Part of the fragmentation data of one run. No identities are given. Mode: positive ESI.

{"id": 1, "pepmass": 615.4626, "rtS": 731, "Mz": [137.0958,139.0742,155.0749,175.1538,180.0871,234.1924,238.9711,247.0647,291.0512,301.1372,317.1715,327.2186,335.2073,335.2452,336.2242,338.1274,361.1891,378.2329,446.9160,495.3390,543.1390,543.4081,568.4336,577.3348,597.4630,613.4413,613.4531,615.4552], "height": [0.17,0.18,0.14,0.15,0.18,0.17,0.14,0.14,0.15,0.45,0.15,0.20,0.14,0.21,0.14,0.15,0.21,0.15,0.15,0.15,0.16,0.15,0.15,0.15,0.22,0.33,0.38,1.00]}

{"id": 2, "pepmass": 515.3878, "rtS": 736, "Mz": [99.0782,121.1018,133.0967,134.0624,158.9756,159.1199,160.0401,178.0519,182.1014,185.1359,195.0416,204.0421,238.0732,245.2266,254.2050,258.2651,268.1196,323.2399,332.2541,337.2511,347.2125,380.2888,382.2914,387.1027,401.2880,480.2248,499.3807,515.3925], "height": [0.12,0.11,0.13,0.12,0.13,0.11,0.35,0.19,0.11,0.10,0.11,0.11,0.12,0.11,0.11,0.11,0.12,0.11,0.13,0.11,0.11,0.10,0.12,0.11,0.13,0.11,0.14,1.00]}

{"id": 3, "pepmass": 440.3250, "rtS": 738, "Mz": [101.0667,140.0701,150.1444,158.0339,164.1194,172.9951,177.0011,191.0156,193.0167,195.0657,197.1143,199.0166,199.1148,212.0265,230.0830,233.1384,233.1596,237.1129,266.2935,275.2687,301.2139,305.2731,310.9124,339.1521,372.1117,425.2912,426.8380,440.3287], "height": [0.10,0.11,0.12,0.56,0.11,0.13,0.12,0.12,0.12,0.10,0.11,0.11,0.17,0.12,0.12,0.11,0.12,0.17,0.11,0.11,0.13,0.11,0.11,0.13,0.11,0.11,0.12,1.00]}

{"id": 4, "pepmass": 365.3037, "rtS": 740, "Mz": [52.0126,95.9571,124.0861,125.9709,133.0997,134.0983,136.0365,140.9699,166.0679,166.9939,168.8691,171.0173,177.0668,194.9932,195.1292,197.0135,199.0191,203.1428,222.0790,254.8739,271.2464,320.0666,325.2181,327.2308,338.2004,343.2197,363.2495,365.3036], "height": [0.12,0.11,0.13,0.12,0.28,0.11,0.12,0.11,0.11,0.16,0.12,0.18,0.11,0.15,0.17,0.11,0.11,0.15,0.10,0.11,0.12,0.12,0.11,0.21,0.12,0.11,0.10,1.00]}

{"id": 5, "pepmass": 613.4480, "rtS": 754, "Mz": [120.0847,133.0646,149.0818,181.1049,226.1261,247.2398,249.1092,254.1479,281.1367,284.0908,294.9438,295.2443,305.9759,335.2225,337.2394,345.2239,362.2617,365.0706,397.2924,444.3984,449.1166,519.5168,537.2491,592.2073,595.4380,597.4525,611.4305,613.4437], "height": [0.08,0.08,0.10,0.10,0.09,0.09,0.08,0.08,0.08,0.10,0.08,0.09,0.09,0.17,0.11,0.12,0.08,0.08,0.08,0.09,0.08,0.09,0.08,0.10,0.09,0.10,0.26,1.00]}

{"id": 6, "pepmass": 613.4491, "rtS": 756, "Mz": [123.1161,145.0945,162.1592,200.1621,221.0820,231.1121,233.1169,235.1298,237.0086,274.1647,299.1345,299.2573,302.2218,324.1728,335.2207,337.2307,337.2874,365.1692,380.1064,526.3806,535.9183,593.4198,597.4432,599.4853,608.9348,611.4294,611.5395,613.4465], "height": [0.05,0.05,0.06,0.06,0.06,0.07,0.05,0.06,0.06,0.05,0.08,0.07,0.06,0.05,0.11,0.14,0.05,0.06,0.06,0.05,0.06,0.07,0.08,0.06,0.07,0.31,0.06,1.00]}

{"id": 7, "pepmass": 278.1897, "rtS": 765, "Mz": [105.0690,116.9758,120.0759,121.0245,128.0565,129.0652,136.0481,141.0101,149.0228,150.0282,160.1053,161.0675,178.0787,186.1265,187.1382,189.0711,200.1445,201.1532,207.1428,221.1303,227.0834,234.1302,235.1240,236.1399,242.9948,249.1511,257.0427,278.1921], "height": [0.06,0.07,0.06,0.14,0.09,0.11,0.08,0.07,1.00,0.15,0.09,0.08,0.08,0.20,0.12,0.07,0.09,0.08,0.09,0.13,0.07,0.43,0.12,0.09,0.07,0.14,0.08,0.34]}

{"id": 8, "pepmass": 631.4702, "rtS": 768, "Mz": [105.0823,149.1327,155.1095,177.0298,188.0175,195.0626,202.0224,229.0496,233.0773,253.0493,263.1270,307.0057,333.2079,337.1827,343.2220,351.2170,355.1859,383.9836,389.2993,400.2469,461.1040,494.2865,550.2173,585.2280,586.2479,629.4406,629.4713,631.4628], "height": [0.12,0.19,0.13,0.12,0.15,0.14,0.12,0.12,0.13,0.12,0.14,0.13,0.20,0.15,0.14,0.15,0.13,0.13,0.12,0.12,0.15,0.12,0.13,0.15,0.12,0.15,0.15,1.00]}

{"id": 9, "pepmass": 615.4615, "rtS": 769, "Mz": [140.0674,157.8221,165.1316,170.0671,185.1367,197.1418,207.1398,235.1638,256.0715,267.2313,275.1197,302.8438,335.2207,337.2378,338.2327,344.1998,401.3291,478.8180,544.9332,586.1129,597.4374,598.4380,601.4135,611.5170,612.4316,613.2602,613.4509,615.4642], "height": [0.04,0.03,0.03,0.03,0.04,0.03,0.04,0.04,0.03,0.04,0.03,0.03,0.05,0.22,0.05,0.04,0.03,0.03,0.03,0.04,0.04,0.04,0.05,0.03,0.03,0.03,0.28,1.00]}

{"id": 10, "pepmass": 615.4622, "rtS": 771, "Mz": [119.0846,121.1061,121.1521,157.1137,161.0271,166.0884,166.9168,172.9907,201.1165,218.9677,243.2178,287.1407,301.1951,311.0836,334.2096,335.2179,337.2364,338.2348,359.1558,457.2703,479.1095,544.5018,574.2868,597.4304,600.2443,612.4477,613.4384,615.4619], "height": [0.04,0.03,0.04,0.03,0.03,0.04,0.04,0.04,0.04,0.03,0.05,0.04,0.04,0.04,0.03,0.08,0.26,0.06,0.03,0.04,0.04,0.04,0.03,0.04,0.04,0.04,0.18,1.00]}

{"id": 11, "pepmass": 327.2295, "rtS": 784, "Mz": [49.9744,105.0355,109.0372,121.0968,126.0311,131.1294,136.0017,143.9831,146.9873,165.1114,186.2235,202.0506,210.8916,214.1181,215.8903,217.1977,220.8726,221.1173,229.0736,230.8823,233.8985,240.0230,240.8645,256.9056,261.9128,284.1072,289.2362,327.2294], "height": [0.12,0.09,0.08,0.09,0.09,0.09,0.09,0.08,0.09,0.08,0.08,0.09,0.09,0.10,0.13,0.08,0.08,0.08,0.12,0.08,0.12,0.08,0.08,0.08,0.14,0.08,0.08,1.00]}

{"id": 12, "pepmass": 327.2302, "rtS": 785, "Mz": [117.9582,122.1057,150.0566,151.1396,165.1087,174.0880,186.2269,192.8745,203.1485,203.1797,219.8629,220.0605,228.0070,232.8771,233.8936,237.1371,238.8820,240.8691,256.2792,261.8871,262.9078,265.8490,267.1794,282.3277,287.1712,311.1048,325.2177,327.2309], "height": [0.10,0.09,0.11,0.09,0.17,0.11,0.12,0.13,0.10,0.10,0.10,0.12,0.12,0.11,0.20,0.11,0.14,0.10,0.13,0.10,0.10,0.11,0.12,0.10,0.10,0.13,0.11,1.00]}

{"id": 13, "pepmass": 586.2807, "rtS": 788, "Mz": [141.1305,171.1395,209.0871,212.1275,227.1174,228.1210,242.1268,251.0517,259.1461,270.1019,271.1045,271.1459,273.1616,284.1181,286.1300,287.1419,288.1491,299.1389,299.1917,299.2189,300.1429,301.1534,301.1992,302.1514,302.2424,370.2401,511.2393,584.4079], "height": [0.05,0.04,0.04,0.07,0.09,0.06,0.07,0.04,0.08,0.04,0.05,0.05,0.06,0.05,0.18,0.05,0.10,1.00,0.09,0.05,0.21,0.32,0.05,0.07,0.04,0.04,0.04,0.05]}

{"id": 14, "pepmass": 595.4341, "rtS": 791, "Mz": [119.0455,121.0999,125.0911,131.0870,136.0873,137.1275,163.1165,175.1470,189.1228,191.1053,195.0998,221.1614,224.0738,259.2070,263.2411,277.2112,294.2268,316.2000,317.2105,318.2191,319.2216,447.3811,475.3760,557.4699,592.6749,593.4136,593.4639,595.4373], "height": [0.06,0.09,0.10,0.10,0.06,0.07,0.09,0.10,0.10,0.09,0.15,0.07,0.08,0.10,0.08,0.08,0.06,0.39,0.08,0.11,0.14,0.08,0.07,0.07,0.07,0.15,0.10,1.00]}

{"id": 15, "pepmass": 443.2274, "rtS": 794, "Mz": [99.0424,105.0741,109.0297,123.0873,127.0431,129.0481,140.0685,148.1196,165.0933,171.1082,174.9886,184.8853,189.1232,197.0814,198.0854,201.1221,215.0993,236.0118,258.0985,261.2022,267.1207,302.1627,378.1978,382.2327,385.3441,397.3133,423.2186,441.3351], "height": [0.05,0.04,0.16,0.05,0.16,0.06,0.05,0.06,0.11,0.05,0.05,0.04,0.04,1.00,0.31,0.04,0.05,0.05,0.05,0.05,0.09,0.04,0.04,0.04,0.05,0.04,0.04,0.04]}

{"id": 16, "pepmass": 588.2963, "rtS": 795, "Mz": [273.1223,288.1480,289.1514,299.1392,301.1557,302.1586,303.1603,588.2939], "height": [0.03,0.21,0.05,0.04,1.00,0.20,0.03,0.04]}

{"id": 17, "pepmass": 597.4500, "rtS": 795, "Mz": [95.0887,121.0274,127.0732,133.1034,152.0819,185.1205,189.1284,191.1155,201.1306,203.1342,205.1148,219.0795,245.2246,247.1282,259.1439,265.2529,273.1523,316.1999,318.2166,320.2356,346.2348,429.3771,443.2338,559.4583,577.5402,582.4595,595.4312,597.4516], "height": [0.07,0.07,0.07,0.07,0.08,0.07,0.07,0.12,0.07,0.07,0.10,0.08,0.11,0.18,0.07,0.07,0.12,0.16,0.19,0.08,0.07,0.09,0.07,0.10,0.08,0.07,0.39,1.00]}

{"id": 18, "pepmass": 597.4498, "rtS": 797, "Mz": [115.9687,163.0666,163.1174,219.1473,223.1675,232.1314,235.1241,247.1306,254.2111,262.1537,273.1439,285.2174,301.1575,302.2043,316.1982,317.2811,318.2210,319.2257,320.2480,329.2388,357.2358,387.3171,389.3032,405.4614,499.1863,578.0468,595.4307,597.4452], "height": [0.06,0.07,0.06,0.05,0.06,0.06,0.07,0.15,0.05,0.08,0.05,0.06,0.08,0.07,0.15,0.05,0.18,0.07,0.06,0.08,0.06,0.06,0.07,0.05,0.06,0.05,0.20,1.00]}

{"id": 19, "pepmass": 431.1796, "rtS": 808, "Mz": [45.0143,108.0556,109.1045,161.0949,163.1046,165.0923,172.0064,175.1148,190.0946,191.1006,195.1013,199.0078,245.1591,250.1013,271.0989,327.2339,334.9765,341.1801,343.1127,365.1878,367.9851,375.7394,376.2096,389.2788,391.2826,412.3465,416.1577,431.1808], "height": [0.06,0.07,0.06,0.05,0.05,0.06,0.06,0.06,0.05,0.18,0.05,0.05,0.06,0.07,0.08,0.05,0.06,0.06,0.05,0.05,0.06,0.08,0.06,0.06,0.07,0.06,0.06,1.00]}

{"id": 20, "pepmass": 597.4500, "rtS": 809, "Mz": [86.9587,109.0982,110.1171,125.1001,137.0962,137.1376,145.1039,148.0834,155.1045,175.1490,190.1686,221.2382,230.1217,235.2246,263.2140,269.0704,269.1421,279.2346,295.2371,319.2136,327.2298,337.0279,371.1798,498.3560,595.3850,595.4355,595.4926,597.4443], "height": [0.13,0.31,0.11,0.11,0.18,0.15,0.13,0.11,0.12,0.15,0.11,0.13,0.13,0.11,0.15,0.12,0.13,0.21,0.11,0.17,0.11,0.14,0.11,0.11,0.14,0.21,0.10,1.00]}

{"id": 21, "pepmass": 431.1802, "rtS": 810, "Mz": [119.0825,129.0549,133.1034,141.0974,151.0738,152.0778,164.0889,165.0916,176.9213,177.1031,179.0880,189.0983,190.1008,190.8985,191.1097,192.1171,196.8907,206.9968,241.0215,256.0652,272.1407,275.1626,371.1891,387.7319,415.1740,416.1678,429.2718,431.1753], "height": [0.10,0.10,0.10,0.12,0.12,0.12,0.11,0.11,0.11,0.13,0.10,0.13,0.11,0.20,0.25,0.12,0.11,0.10,0.10,0.14,0.10,0.11,0.10,0.11,0.14,0.16,0.10,1.00]}

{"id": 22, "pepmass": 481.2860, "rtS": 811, "Mz": [127.9823,140.1098,146.9149,160.9085,178.8779,184.9015,191.1759,213.0403,227.0414,241.0465,249.1434,267.8230,270.8994,311.0800,312.3575,344.1518,346.9601,353.1784,371.1874,374.0998,399.0906,408.0911,409.1776,443.3132,463.0822,479.3080,479.4361,481.2820], "height": [0.08,0.08,0.06,0.06,0.07,0.11,0.07,0.07,0.08,0.07,0.07,0.08,0.07,0.06,0.08,0.07,0.06,0.08,0.07,0.07,0.09,0.07,0.07,0.08,0.07,0.09,0.07,1.00]}

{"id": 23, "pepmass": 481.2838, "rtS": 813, "Mz": [109.0600,114.1329,147.0933,149.0258,155.0253,161.1280,250.2585,253.1106,253.9860,262.2552,264.2663,285.1501,285.8184,297.1048,306.9324,319.3094,321.1877,354.0942,376.7188,404.3172,407.6896,415.2497,437.1573,449.1371,464.4691,478.4527,479.2704,481.2899], "height": [0.11,0.12,0.10,0.12,0.11,0.11,0.11,0.11,0.12,0.26,0.14,0.12,0.10,0.10,0.10,0.11,0.13,0.12,0.12,0.12,0.11,0.11,0.12,0.12,0.12,0.10,0.12,1.00]}

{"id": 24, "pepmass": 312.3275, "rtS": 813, "Mz": [106.0647,107.0845,113.0652,116.1091,121.1039,125.0111,130.1259,149.0477,158.1544,162.1186,163.0792,165.1597,172.1238,173.0220,173.0952,175.0070,187.0701,199.0022,253.1219,256.0781,256.2656,256.3006,265.1363,273.1746,284.1708,296.3070,310.3064,312.3261], "height": [0.13,0.09,0.09,0.09,0.09,0.10,0.11,0.11,0.09,0.09,0.11,0.11,0.09,0.11,0.09,0.10,0.10,0.10,0.12,0.20,0.09,0.09,0.10,0.10,0.10,0.10,0.10,1.00]}

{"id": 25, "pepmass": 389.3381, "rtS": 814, "Mz": [101.0665,121.0276,121.1149,126.0490,136.0921,149.0247,150.0321,150.1319,160.0976,171.0822,184.0160,185.1259,202.0393,211.0373,221.0860,223.8806,251.1933,251.8995,282.0604,309.2572,314.0284,317.9328,331.2000,341.1787,343.1718,387.2060,387.2415,389.3434], "height": [0.11,0.09,0.09,0.08,0.11,1.00,0.10,0.07,0.07,0.08,0.10,0.08,0.08,0.07,0.09,0.07,0.11,0.08,0.08,0.09,0.09,0.09,0.07,0.08,0.08,0.08,0.14,0.13]}

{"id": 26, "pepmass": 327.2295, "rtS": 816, "Mz": [102.0881,102.9535,115.9022,117.9570,136.0826,144.8694,164.9245,166.9859,176.9872,186.2292,192.8748,195.1872,202.8605,212.8821,215.8928,216.0739,230.8909,233.8959,235.9148,237.1183,240.8780,243.1338,254.1472,279.0535,290.0613,311.1673,325.2169,327.2308], "height": [0.05,0.06,0.06,0.06,0.07,0.05,0.07,0.06,0.06,0.05,0.05,0.06,0.07,0.05,0.07,0.05,0.06,0.09,0.06,0.05,0.05,0.05,0.05,0.05,0.06,0.06,0.07,1.00]}

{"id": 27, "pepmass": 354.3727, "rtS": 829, "Mz": [93.0681,105.0679,111.0430,120.9048,124.0970,135.1201,142.9948,155.0102,157.0811,159.1532,168.1206,172.1210,205.1589,233.1933,254.0427,266.1078,267.0230,284.2936,285.2970,293.2489,302.3075,308.3301,310.1408,312.3395,313.2153,330.0358,352.6925,354.3740], "height": [0.04,0.05,0.05,0.05,0.04,0.05,0.05,0.05,0.05,0.06,0.05,0.06,0.06,0.06,0.04,0.04,0.06,0.63,0.12,0.05,0.05,0.05,0.05,0.05,0.08,0.04,0.06,1.00]}

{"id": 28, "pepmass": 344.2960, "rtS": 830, "Mz": [58.0487,111.9560,123.9797,126.8535,133.9301,143.0851,149.0499,153.1252,182.0687,190.8271,200.0352,201.1331,205.1646,215.1361,227.1579,230.1480,244.1608,257.1558,269.8727,296.3272,314.2584,328.2721,329.2742,330.2809,331.2792,342.2182,342.2844,344.2934], "height": [0.07,0.06,0.06,0.07,0.07,0.08,0.06,0.06,0.07,0.07,0.08,0.08,0.06,0.06,0.06,0.09,0.06,0.07,0.07,0.06,0.07,0.14,0.11,0.07,0.07,0.06,0.07,1.00]}

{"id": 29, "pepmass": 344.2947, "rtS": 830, "Mz": [135.0897,141.1302,143.0923,145.0966,148.1171,171.0820,174.9962,175.1461,185.0391,189.0899,207.1052,208.0245,210.0910,227.1489,233.8818,245.1837,246.0996,273.2170,284.2157,289.1781,299.1225,313.7040,314.2429,328.2534,329.2765,330.2718,342.2402,344.2951], "height": [0.08,0.09,0.07,0.07,0.08,0.07,0.11,0.10,0.07,0.10,0.09,0.08,0.08,0.08,0.07,0.08,0.07,0.08,0.10,0.09,0.08,0.08,0.09,0.18,0.10,0.10,0.08,1.00]}

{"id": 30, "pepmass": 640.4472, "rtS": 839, "Mz": [123.1158,173.1522,184.8905,200.0746,215.1545,219.0763,238.0007,239.1705,250.1671,271.2166,281.2261,311.8831,335.2236,337.2465,337.4035,350.2182,365.2639,371.2445,374.3687,377.3401,405.3127,407.7173,414.3002,470.1579,470.4510,619.4016,637.3965,640.4490], "height": [0.09,0.10,0.11,0.09,0.13,0.09,0.09,0.10,0.09,0.11,0.11,0.10,0.10,0.09,0.11,0.09,0.09,0.11,0.09,0.09,0.09,0.10,0.10,0.11,0.11,0.09,0.11,1.00]}

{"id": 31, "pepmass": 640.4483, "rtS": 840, "Mz": [107.9750,123.0850,153.0639,190.9014,215.1897,261.9512,303.2347,308.1978,324.6813,337.2348,366.2757,369.2597,371.0648,414.2942,417.1312,425.1795,447.2769,460.2887,469.2104,474.2443,477.1490,597.3693,601.4329,604.4507,636.6722,637.5463,638.5745,640.4431], "height": [0.11,0.09,0.10,0.08,0.09,0.10,0.09,0.07,0.08,0.08,0.07,0.08,0.07,0.09,0.08,0.08,0.08,0.08,0.08,0.08,0.08,0.08,0.12,0.08,0.12,0.10,0.12,1.00]}

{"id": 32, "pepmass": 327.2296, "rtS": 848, "Mz": [107.0578,111.0871,116.9705,124.0816,135.1254,136.0433,148.0823,150.0929,173.9881,186.2211,188.0119,192.8698,194.8820,196.8642,202.0138,215.8973,216.8257,216.8828,220.8703,221.8686,222.8721,225.1165,233.8970,238.8832,243.8858,262.8979,325.2100,327.2301], "height": [0.06,0.07,0.06,0.07,0.08,0.07,0.07,0.11,0.06,0.08,0.06,0.08,0.07,0.06,0.06,0.11,0.07,0.06,0.09,0.06,0.07,0.07,0.08,0.10,0.18,0.07,0.09,1.00]}

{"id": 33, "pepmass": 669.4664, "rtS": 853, "Mz": [140.0721,157.1261,158.9653,173.1633,210.1201,232.7466,237.0084,267.9206,279.2166,285.2542,309.1338,333.8352,345.1482,367.2686,369.2713,373.2353,406.4144,461.1038,483.0901,547.4092,564.4734,605.3686,614.4010,637.2795,665.9772,666.5210,667.4047,669.4659], "height": [0.07,0.06,0.07,0.08,0.06,0.06,0.07,0.07,0.07,0.06,0.09,0.07,0.07,0.06,0.06,0.06,0.06,0.09,0.07,0.07,0.08,0.09,0.08,0.07,0.07,0.07,0.35,1.00]}

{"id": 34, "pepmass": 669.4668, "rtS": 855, "Mz": [205.1649,207.0598,207.1857,243.0877,257.1412,284.8180,285.8051,299.1264,331.2182,387.2625,411.0399,414.9461,445.1652,445.3036,446.3280,459.3470,468.3629,488.3867,546.3774,547.2652,610.7949,612.3679,625.5320,647.2287,653.5298,655.7116,667.4102,669.4681], "height": [0.07,0.10,0.08,0.06,0.08,0.06,0.08,0.07,0.06,0.07,0.08,0.09,0.09,0.08,0.07,0.07,0.08,0.08,0.06,0.08,0.07,0.07,0.07,0.07,0.07,0.07,0.39,1.00]}

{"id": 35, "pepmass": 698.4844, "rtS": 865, "Mz": [134.0242,158.9727,190.9057,197.9881,231.1297,233.1680,236.2314,315.0327,318.9575,337.1041,347.1522,351.2493,373.2237,399.2805,420.1812,442.3335,454.0577,473.2661,475.2444,490.2459,509.2280,532.3063,534.3078,543.3792,622.5567,664.4485,671.7902,698.4858], "height": [0.12,0.09,0.08,0.08,0.10,0.10,0.09,0.10,0.08,0.11,0.10,0.08,0.08,0.08,0.09,0.09,0.08,0.09,0.08,0.08,0.08,0.08,0.09,0.08,0.09,0.09,0.09,1.00]}

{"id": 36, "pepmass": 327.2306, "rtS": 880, "Mz": [115.9633,127.1181,128.9647,158.9643,170.0128,192.8744,194.8656,202.8726,210.8850,211.8832,212.8849,215.8900,217.8868,222.8663,228.8955,233.9026,234.8591,234.8987,238.8754,243.8799,245.8766,261.8893,261.9161,263.8947,267.1243,311.1083,325.2139,327.2310], "height": [0.13,0.09,0.08,0.22,0.09,0.11,0.10,0.10,0.16,0.10,0.12,0.17,0.11,0.17,0.15,0.29,0.09,0.09,0.12,0.22,0.11,0.20,0.09,0.11,0.09,0.12,0.19,1.00]}

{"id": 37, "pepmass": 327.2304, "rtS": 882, "Mz": [98.9621,116.0500,117.9575,126.9655,133.0208,145.0153,158.9703,186.2247,192.8686,194.8669,204.8612,204.9057,206.0369,210.8860,215.8851,217.8945,220.8645,222.8648,230.8633,233.8994,234.8965,243.8862,247.0393,261.8950,262.8993,297.7560,325.2180,327.2298], "height": [0.09,0.09,0.13,0.15,0.09,0.09,0.08,0.25,0.13,0.15,0.09,0.09,0.09,0.15,0.17,0.14,0.12,0.10,0.09,0.20,0.11,0.13,0.10,0.12,0.12,0.11,0.16,1.00]}

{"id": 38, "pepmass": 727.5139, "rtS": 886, "Mz": [117.9617,132.9867,173.1557,175.1362,190.9016,219.0564,222.9095,235.1610,273.0208,289.2333,307.0410,310.8913,314.0149,331.1934,369.2758,388.3043,391.1414,418.7576,512.3069,515.3573,561.1687,561.3571,641.4323,670.4023,683.9182,687.5358,725.7944,727.5085], "height": [0.08,0.11,0.16,0.11,0.08,0.13,0.09,0.12,0.09,0.12,0.09,0.09,0.11,0.10,0.09,0.13,0.13,0.11,0.13,0.09,0.09,0.09,0.11,0.09,0.09,0.08,0.11,1.00]}

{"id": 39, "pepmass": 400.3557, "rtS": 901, "Mz": [92.9838,101.0884,116.0562,129.9960,137.0538,149.1400,153.0591,159.0020,162.1035,162.9879,171.0381,172.1358,174.9898,198.9296,210.1403,232.1150,233.0834,261.1124,285.0653,287.9194,300.1002,329.1053,339.3053,343.2344,354.9963,360.9837,398.3427,400.3569], "height": [0.09,0.09,0.09,0.09,0.08,0.08,0.07,0.07,0.08,0.09,0.09,0.13,0.10,0.07,0.07,0.09,0.10,0.10,0.10,0.07,0.08,0.07,0.09,0.08,0.07,0.10,0.11,1.00]}

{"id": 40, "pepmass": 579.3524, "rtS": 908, "Mz": [133.0895,162.9014,176.0735,190.9642,207.0739,227.0921,228.1327,238.9123,255.0632,265.2461,277.0481,300.1927,307.0959,312.9758,315.1810,328.2313,343.2266,358.9769,365.0736,368.1221,368.3853,373.2426,415.2899,421.1353,431.1102,475.2316,577.4440,579.3490], "height": [0.12,0.13,0.15,0.12,0.13,0.14,0.12,0.12,0.14,0.13,0.16,0.15,0.14,0.16,0.18,0.14,0.13,0.17,0.19,0.16,0.16,0.16,0.13,0.15,0.16,0.12,0.27,1.00]}

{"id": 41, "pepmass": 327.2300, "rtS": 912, "Mz": [100.9486,105.0477,144.1406,158.9675,186.2153,192.8720,194.8755,204.8578,211.8971,212.8808,215.8908,216.8941,222.8708,228.9022,230.8663,231.8982,233.8989,238.8784,243.8862,245.8848,251.9142,253.1883,256.2593,258.8848,261.8933,263.8919,325.2127,327.2299], "height": [0.10,0.10,0.10,0.13,0.09,0.11,0.17,0.10,0.10,0.12,0.29,0.14,0.14,0.12,0.16,0.11,0.23,0.17,0.15,0.24,0.13,0.11,0.17,0.12,0.12,0.16,0.25,1.00]}

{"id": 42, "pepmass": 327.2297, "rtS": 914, "Mz": [115.9656,116.9690,118.9676,177.1329,184.2049,186.2240,190.0235,192.8654,201.1701,210.8825,215.8902,217.8863,218.8864,220.8727,228.8951,230.8689,233.9004,235.9264,238.8882,243.8833,245.8783,251.9007,252.9513,256.8946,261.8919,285.1556,325.2122,327.2327], "height": [0.12,0.18,0.10,0.11,0.11,0.13,0.10,0.13,0.09,0.10,0.22,0.22,0.15,0.14,0.16,0.16,0.21,0.10,0.16,0.21,0.15,0.11,0.09,0.12,0.22,0.09,0.35,1.00]}

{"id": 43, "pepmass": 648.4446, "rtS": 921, "Mz": [120.0760,213.9148,249.0811,315.1783,322.2185,332.2178,343.2190,351.7422,389.2331,409.2606,449.1884,467.8174,495.3262,496.3176,505.3335,516.8790,525.3416,554.3611,554.8671,563.3576,563.3997,603.4350,611.4099,621.4226,635.3951,637.3959,645.2386,648.4465], "height": [0.17,0.17,0.13,0.15,0.13,0.14,0.18,0.12,0.13,0.16,0.15,0.12,0.20,0.12,0.20,0.12,0.13,0.14,0.16,0.12,0.17,0.13,0.13,0.13,0.14,0.13,0.12,1.00]}

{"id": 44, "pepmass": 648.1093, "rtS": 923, "Mz": [157.1014,157.1213,167.1044,175.1334,247.2460,274.1219,306.9676,343.9457,344.8716,346.2573,381.9456,389.1034,389.2484,409.2729,438.3009,438.7927,467.2841,467.8045,496.3467,496.8045,525.3732,545.3607,580.1519,583.3977,610.8887,621.4087,646.4506,648.1116], "height": [0.11,0.11,0.13,0.12,0.15,0.14,0.11,0.13,0.11,0.13,0.18,0.13,0.14,0.13,0.15,0.11,0.12,0.14,0.25,0.11,0.14,0.16,0.12,0.12,0.11,0.22,0.12,1.00]}

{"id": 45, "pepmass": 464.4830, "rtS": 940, "Mz": [111.0913,130.9996,148.0761,151.1395,162.9176,170.1942,177.0271,189.0109,189.0355,190.0480,191.0248,214.2460,217.0336,272.1473,275.1032,286.8477,307.2076,310.3477,311.2869,320.1803,321.3515,322.3465,337.1256,360.9911,377.1896,380.1486,445.0727,464.4837], "height": [0.09,0.07,0.08,0.07,0.10,0.09,0.07,0.11,0.07,0.07,0.07,0.08,0.06,0.07,0.07,0.08,0.06,0.11,0.07,0.07,0.07,0.06,0.07,0.09,0.07,0.08,0.07,1.00]}

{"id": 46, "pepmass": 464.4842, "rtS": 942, "Mz": [59.0480,102.8770,126.9342,133.0667,158.9675,172.1628,182.2084,200.0241,209.2116,210.0883,225.0236,239.0569,264.0530,310.0815,310.3458,326.1153,329.2530,335.1292,335.2384,336.3530,353.3800,375.2425,377.1818,406.2223,415.8656,447.4788,461.2684,464.4831], "height": [0.05,0.06,0.05,0.05,0.04,0.05,0.05,0.05,0.04,0.04,0.04,0.04,0.04,0.04,0.05,0.06,0.05,0.05,0.04,0.04,0.05,0.04,0.04,0.04,0.05,0.04,0.05,1.00]}

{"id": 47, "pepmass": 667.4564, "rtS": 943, "Mz": [203.0262,226.9481,244.1731,244.2415,273.1873,291.0878,313.1936,362.9154,365.1329,365.2138,375.2573,438.2920,438.7915,439.2496,461.1756,500.3273,506.3455,525.3398,525.8594,526.3472,533.0906,553.3539,563.3745,603.5496,612.4159,655.1963,662.8761,667.4478], "height": [0.16,0.26,0.16,0.12,0.17,0.11,0.12,0.11,0.15,0.17,0.10,0.15,0.14,0.12,0.12,0.11,0.11,0.14,0.14,0.13,0.11,0.16,0.13,0.11,0.14,0.18,0.11,1.00]}

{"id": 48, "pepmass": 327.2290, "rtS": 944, "Mz": [115.9638,174.8805,187.0753,202.8665,203.8876,210.8830,212.8868,215.8890,217.8867,219.8907,220.8697,222.8587,228.8946,230.8659,233.8665,233.9007,234.9014,235.8987,238.8802,240.8750,243.8867,245.8888,246.9079,251.9100,253.9171,258.8964,325.2154,327.2323], "height": [0.14,0.11,0.11,0.10,0.17,0.16,0.10,0.19,0.14,0.09,0.17,0.12,0.18,0.16,0.11,0.23,0.14,0.18,0.16,0.14,0.18,0.21,0.09,0.13,0.09,0.14,0.21,1.00]}

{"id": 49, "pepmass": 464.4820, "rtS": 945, "Mz": [123.1202,156.0812,158.9651,161.1984,170.1855,171.2120,173.0139,174.9818,193.0933,199.0636,203.0234,216.1791,226.9422,239.0997,251.1992,265.0356,292.0043,304.9676,310.3549,315.0468,337.1620,348.3680,363.1465,375.2459,399.2446,446.4702,448.1260,464.4834], "height": [0.05,0.04,0.05,0.04,0.05,0.04,0.05,0.05,0.05,0.05,0.04,0.04,0.04,0.04,0.04,0.04,0.06,0.04,0.04,0.04,0.04,0.04,0.05,0.04,0.04,0.05,0.04,1.00]}

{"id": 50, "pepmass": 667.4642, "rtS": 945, "Mz": [117.0886,122.0352,146.9075,158.9618,175.1316,184.9769,186.1250,261.1023,299.2050,313.2017,329.2490,343.2375,365.0772,386.9724,394.4099,400.2581,438.2796,447.2800,447.3122,467.3216,496.8388,503.3383,525.8367,533.2009,564.3593,574.4003,583.8969,665.4479], "height": [0.62,0.54,0.88,0.56,0.58,0.65,0.77,0.62,0.53,0.65,0.62,0.65,0.52,0.75,0.83,0.74,0.75,0.63,0.67,0.62,0.83,0.70,0.63,0.65,0.59,1.00,0.63,0.54]}

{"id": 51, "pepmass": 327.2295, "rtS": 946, "Mz": [115.9625,117.9585,149.9713,158.9629,184.9854,192.8707,194.8667,205.9230,210.8799,212.8769,215.8900,220.8691,228.8922,230.8676,233.8964,235.8960,237.8951,238.8773,239.8815,240.8695,245.8795,251.9134,256.8898,261.8950,262.8939,325.2130,325.2886,327.2301], "height": [0.19,0.13,0.12,0.16,0.12,0.24,0.14,0.12,0.18,0.24,0.40,0.15,0.17,0.17,0.27,0.18,0.12,0.22,0.20,0.15,0.14,0.13,0.14,0.20,0.13,0.14,0.12,1.00]}

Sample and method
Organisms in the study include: Homo sapiens, Rattus norvegicus
MS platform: maXis
Preparation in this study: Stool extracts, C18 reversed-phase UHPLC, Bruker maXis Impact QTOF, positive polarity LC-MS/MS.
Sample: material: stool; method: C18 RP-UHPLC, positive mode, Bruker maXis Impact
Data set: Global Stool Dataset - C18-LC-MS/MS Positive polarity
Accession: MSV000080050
